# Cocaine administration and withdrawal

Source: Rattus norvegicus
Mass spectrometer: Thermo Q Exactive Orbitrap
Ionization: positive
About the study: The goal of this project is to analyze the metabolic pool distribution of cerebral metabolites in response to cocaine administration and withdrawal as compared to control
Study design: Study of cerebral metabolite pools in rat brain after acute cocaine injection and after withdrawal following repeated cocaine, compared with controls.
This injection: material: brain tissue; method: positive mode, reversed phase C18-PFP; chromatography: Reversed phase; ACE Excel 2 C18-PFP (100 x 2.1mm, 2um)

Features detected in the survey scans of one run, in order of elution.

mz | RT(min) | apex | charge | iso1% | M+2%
375.1 | 2.44 | 1.3e5 | 1 | 21 | 14
813.8 | 2.44 | 8.6e4 | - | - | -
237.1 | 2.44 | 8.1e4 | 1 | 23 | -
976.2 | 2.44 | 6.3e4 | - | - | -
254.0 | 2.44 | 5.2e4 | - | - | -
283.2 | 2.44 | 4.4e4 | - | - | -
305.2 | 2.44 | 3.6e4 | - | - | -
224.1 | 2.45 | 1.5e5 | - | - | -
160.1 | 2.45 | 1.1e5 | - | - | -
241.0 | 2.45 | 6.7e4 | - | - | -
512.2 | 2.45 | 4.1e4 | - | - | -
177.0 | 2.45 | 4.1e4 | - | - | -
693.8 | 2.45 | 3.9e4 | - | - | -
161.2 | 2.45 | 3.1e4 | - | - | -
207.2 | 2.46 | 9.1e4 | - | - | -
794.5 | 2.46 | 1.4e5 | 1 | 43 | -
477.2 | 2.47 | 1.2e5 | 1 | 33 | -
545.4 | 2.47 | 7.7e4 | - | - | -
813.0 | 2.47 | 5.9e4 | - | - | -
643.1 | 2.47 | 4.9e4 | - | - | -
482.5 | 2.47 | 4.2e4 | - | - | -
564.9 | 2.47 | 3.4e4 | 1 | 37 | -
670.6 | 2.47 | 3.3e4 | 1 | 41 | -
360.3 | 2.47 | 8.7e4 | - | - | -
354.2 | 2.47 | 6.7e4 | 1 | 32 | -
494.8 | 2.47 | 6.7e4 | - | - | -
426.0 | 2.47 | 4.6e4 | - | - | -
576.6 | 2.47 | 3.1e4 | - | - | -
761.4 | 2.48 | 9.7e4 | 1 | 29 | -
95.9 | 2.48 | 9.4e4 | - | - | -
457.4 | 2.48 | 7.4e4 | 1 | 42 | -
218.1 | 2.48 | 5.8e4 | - | - | -
439.9 | 2.49 | 8.7e4 | - | - | -
307.2 | 2.49 | 6.3e4 | - | - | -
649.7 | 2.50 | 6.5e4 | - | - | -
659.5 | 2.50 | 4.5e4 | - | - | -
329.2 | 2.50 | 3.2e4 | - | - | -
435.7 | 2.51 | 7.0e4 | - | - | -
348.2 | 2.51 | 8.2e4 | 1 | 29 | -
402.5 | 2.51 | 3.5e4 | - | - | -
